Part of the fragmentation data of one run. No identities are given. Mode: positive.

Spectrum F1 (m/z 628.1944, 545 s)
73.0476   10; 91.0564   4; 137.0099   5; 149.0443   5; 207.0333   3; 223.0641   54; 224.0650   12; 225.0421   13; 226.0465   4; 266.9979   25; 267.9986   9; 281.0546   17; 282.0544   4; 285.0105   37; 286.0109   7; 287.0097   7; 297.0831   9; 299.0627   37; 300.0673   8; 301.0613   10; 341.0172   10; 342.0163   8; 355.0701   100; 356.0720   32; 357.0683   23; 359.0277   18; 360.0334   7; 371.1017   15; 372.1065   4; 373.0630   3; 374.0849   3; 391.3017   5; 429.0941   7; 431.0923   3; 625.0352   3; 625.3972   5

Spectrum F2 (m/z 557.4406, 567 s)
80.9498   6; 184.8882   10; 280.2654   8; 281.2677   5; 283.2779   8; 284.8095   7; 557.4402   100

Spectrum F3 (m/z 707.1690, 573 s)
149.0453   1; 167.0536   1; 190.9012   1; 223.0642   4; 224.0637   1; 225.0585   2; 227.0421   1; 268.9962   1; 281.0513   1; 283.0443   1; 285.0120   1; 286.0088   1; 298.0844   1; 299.0718   1; 300.0669   1; 301.0583   2; 342.0202   1; 343.0167   1; 355.0716   5; 356.0693   4; 357.0692   8; 358.0683   1; 359.0313   1; 359.0652   1; 360.0237   1; 361.0298   2; 362.0324   1; 371.0989   1; 372.1014   1; 373.1044   2; 375.0790   1; 429.0901   1; 431.0883   3; 432.0928   1; 448.1200   1; 707.1686   100

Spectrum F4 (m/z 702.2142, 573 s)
73.0470   9; 91.0579   6; 149.0446   6; 167.0569   6; 207.0343   5; 223.0638   44; 224.0640   11; 225.0448   18; 266.9995   16; 281.0517   18; 282.0536   5; 283.0503   5; 285.0110   21; 286.0118   8; 287.0110   5; 297.0801   14; 299.0615   53; 300.0631   15; 301.0576   5; 341.0177   16; 342.0193   6; 355.0702   100; 356.0713   32; 357.0667   11; 358.0695   4; 359.0296   44; 360.0288   15; 361.0228   5; 371.1000   31; 372.1053   11; 373.0940   9; 429.0891   29; 430.0886   11; 431.0856   5; 445.1181   8; 447.1151   5

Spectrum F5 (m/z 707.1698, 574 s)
73.0489   2; 162.9004   1; 223.0611   3; 224.0674   2; 225.0615   1; 281.0543   2; 286.0105   2; 287.0046   2; 299.0719   2; 300.0620   2; 341.0253   1; 343.0139   2; 355.0673   5; 356.0687   3; 357.0667   8; 358.0663   2; 359.0295   2; 373.0922   2; 707.1690   100

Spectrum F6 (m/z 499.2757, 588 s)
284.8112   4; 497.3739   8; 499.2761   100

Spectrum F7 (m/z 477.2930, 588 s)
80.9490   4; 91.0539   5; 147.1175   8; 153.0024   3; 177.0111   4; 184.8920   3; 242.8502   3; 251.0467   4; 253.0419   100; 254.0474   10; 271.0569   7; 293.0736   3; 298.3500   3; 307.1073   3; 309.1052   60; 310.1070   11; 365.1659   36; 366.1739   8; 461.2603   7

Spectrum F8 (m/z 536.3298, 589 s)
184.8918   5; 253.0431   19; 281.2936   16; 282.2787   100; 283.2812   18; 285.0227   6; 285.8154   5; 299.3063   15; 309.1046   17; 310.1061   7; 318.7908   9; 336.8079   5; 354.8174   6; 363.7905   11; 365.1679   33; 366.1724   8; 381.7978   4; 397.7988   6; 408.7862   6; 421.2322   7; 453.7864   4; 499.2736   11; 534.4859   4

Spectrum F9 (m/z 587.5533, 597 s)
80.9492   5; 190.9007   8; 475.9949   7; 558.0186   18; 585.4661   19; 586.0421   6; 587.5460   100

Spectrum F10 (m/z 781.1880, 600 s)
73.0484   1; 149.0431   1; 167.0548   1; 223.0651   5; 224.0647   2; 225.0614   3; 266.9988   1; 281.0512   3; 282.0505   2; 283.0501   3; 285.0119   2; 286.0103   1; 287.0060   2; 299.0652   6; 300.0636   3; 301.0582   4; 302.0564   2; 341.0189   2; 343.0195   2; 355.0684   11; 356.0709   10; 357.0669   11; 358.0701   5; 359.0274   3; 360.0288   2; 361.0262   3; 371.1008   4; 372.1013   2; 373.0960   5; 374.0977   1; 375.0886   1; 429.0840   2; 430.0883   1; 431.0941   3; 448.1183   2; 781.1864   100

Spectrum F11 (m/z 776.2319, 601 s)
73.0475   6; 147.0628   4; 149.0445   9; 167.0567   7; 223.0638   33; 224.0641   4; 225.0440   7; 266.9977   8; 281.0499   20; 282.0534   6; 285.0109   26; 286.0067   5; 287.0089   4; 297.0836   8; 299.0632   36; 300.0618   11; 301.0610   7; 341.0209   20; 342.0169   6; 355.0703   100; 356.0698   31; 357.0690   17; 359.0299   36; 360.0307   10; 361.0287   7; 371.1021   32; 372.1021   11; 373.0974   7; 415.0319   4; 416.0369   3; 429.0902   23; 430.0902   10; 431.0847   6; 445.1212   7; 447.1199   4; 503.1056   5

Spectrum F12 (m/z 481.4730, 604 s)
198.1856   13; 199.1910   4; 225.2318   13; 226.2161   100; 227.2197   18; 243.2402   11; 244.2467   3; 254.2463   6; 281.2971   8; 282.2810   84; 283.2835   22; 284.2923   3; 299.3043   9; 310.3158   14; 481.4748   3

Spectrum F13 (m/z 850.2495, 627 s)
73.0480   7; 149.0466   4; 167.0573   3; 221.0869   4; 223.0635   24; 224.0646   10; 225.0444   7; 239.0922   5; 266.9949   5; 281.0502   11; 282.0516   7; 285.0094   9; 286.0079   4; 287.0103   5; 297.0823   14; 298.0873   4; 299.0626   24; 300.0644   7; 341.0187   15; 355.0702   100; 356.0700   30; 357.0684   13; 358.0713   5; 359.0277   23; 360.0321   7; 361.0245   4; 371.1022   39; 372.1029   16; 373.0995   9; 415.0300   6; 429.0866   32; 430.0937   7; 431.0827   9; 445.1209   13; 446.1238   4; 447.1112   5

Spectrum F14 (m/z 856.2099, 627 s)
73.0462   4; 149.0470   3; 190.9039   6; 223.0607   7; 224.0653   4; 225.0569   5; 281.0508   7; 282.0522   5; 283.0535   3; 285.0082   7; 286.0096   5; 287.0056   6; 297.0811   4; 299.0631   9; 301.0571   8; 342.0200   4; 355.0714   22; 356.0698   25; 357.0678   29; 358.0659   7; 359.0323   9; 359.0645   8; 360.0303   4; 361.0268   9; 362.0282   5; 371.1011   11; 372.1060   10; 373.1006   9; 374.0984   3; 417.0332   4; 429.0903   6; 430.0948   7; 431.0877   7; 432.0881   4; 447.1169   3; 856.2097   100

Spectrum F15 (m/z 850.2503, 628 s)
73.0473   4; 147.0670   4; 149.0455   5; 167.0564   4; 223.0640   29; 224.0663   5; 225.0431   7; 239.0962   4; 267.0000   6; 281.0516   13; 285.0096   22; 287.0126   3; 297.0821   9; 299.0619   30; 300.0646   7; 301.0619   3; 341.0184   13; 343.0140   4; 355.0701   100; 356.0715   28; 357.0679   21; 358.0682   3; 359.0285   27; 360.0281   11; 361.0279   4; 371.1011   36; 372.1022   11; 373.0996   8; 415.0373   4; 416.0396   3; 429.0881   22; 430.0912   9; 431.0882   6; 445.1199   10; 446.1159   5; 503.1066   4

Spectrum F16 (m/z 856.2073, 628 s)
223.0639   16; 225.0610   5; 239.0991   5; 266.9963   5; 268.9950   4; 283.0459   5; 285.0096   10; 286.0117   5; 287.0067   9; 299.0631   19; 300.0612   8; 301.0620   9; 341.0225   4; 342.0184   7; 343.0150   10; 344.0208   4; 355.0702   39; 356.0709   31; 357.0714   36; 358.0664   16; 359.0330   11; 359.0653   11; 360.0286   7; 361.0285   14; 371.1005   10; 372.0976   7; 373.1061   8; 417.0332   5; 429.0876   6; 430.0871   6; 431.0865   9; 432.0776   6; 445.1147   5; 447.1418   4; 505.1102   5; 856.2051   100

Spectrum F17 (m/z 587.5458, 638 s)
421.2410   7; 558.0139   5; 586.0440   6; 587.5494   100

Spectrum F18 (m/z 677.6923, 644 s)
121.1015   4; 138.1288   10; 166.1236   24; 167.1259   8; 184.1328   20; 185.1396   3; 242.2845   43; 243.2869   6; 270.3163   30; 271.3187   7; 380.3954   5; 407.3990   17; 408.3855   11; 408.4147   11; 435.4367   7; 436.4142   15; 437.4245   9; 660.6780   5; 677.6942   100

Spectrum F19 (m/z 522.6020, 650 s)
80.9487   5; 190.9010   6; 242.8328   6; 270.3163   6; 357.1474   6; 522.5968   100

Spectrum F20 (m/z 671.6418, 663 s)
90.9764   5; 314.1818   5; 669.4168   19; 671.6396   100

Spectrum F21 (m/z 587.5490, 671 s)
80.9493   5; 587.5509   100

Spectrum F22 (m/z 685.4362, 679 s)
683.4424   1; 685.4360   100

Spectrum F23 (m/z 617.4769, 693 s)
80.9499   3; 115.9626   2; 158.9662   1; 309.9562   1; 311.9453   2; 393.9723   2; 411.9770   2; 455.9909   2; 475.9911   2; 477.9874   3; 540.0066   7; 558.0211   2; 559.5183   100; 560.4588   2; 560.5214   34; 561.5276   7; 615.5806   8; 617.4843   2

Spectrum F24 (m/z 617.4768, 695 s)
331.9541   2; 335.0275   1; 393.9732   2; 413.9737   1; 415.9769   2; 455.9885   1; 475.9906   2; 477.9939   4; 540.0028   6; 558.0180   4; 559.3821   1; 559.4390   2; 559.5178   100; 560.5214   35; 561.5217   7; 562.5296   1; 615.4587   1; 615.5816   5

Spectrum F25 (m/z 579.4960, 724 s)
148.9368   6; 158.9648   7; 196.8643   6; 216.9244   14; 226.9520   6; 519.2595   7; 579.4980   100

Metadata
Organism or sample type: Acinonyx jubatus
Acquired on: maXis
Method: C18 UHPLC, maXis Q-TOF, positive mode
Material: feces
Extract: 50% methanol
Treatment: diet transition phase 2
Data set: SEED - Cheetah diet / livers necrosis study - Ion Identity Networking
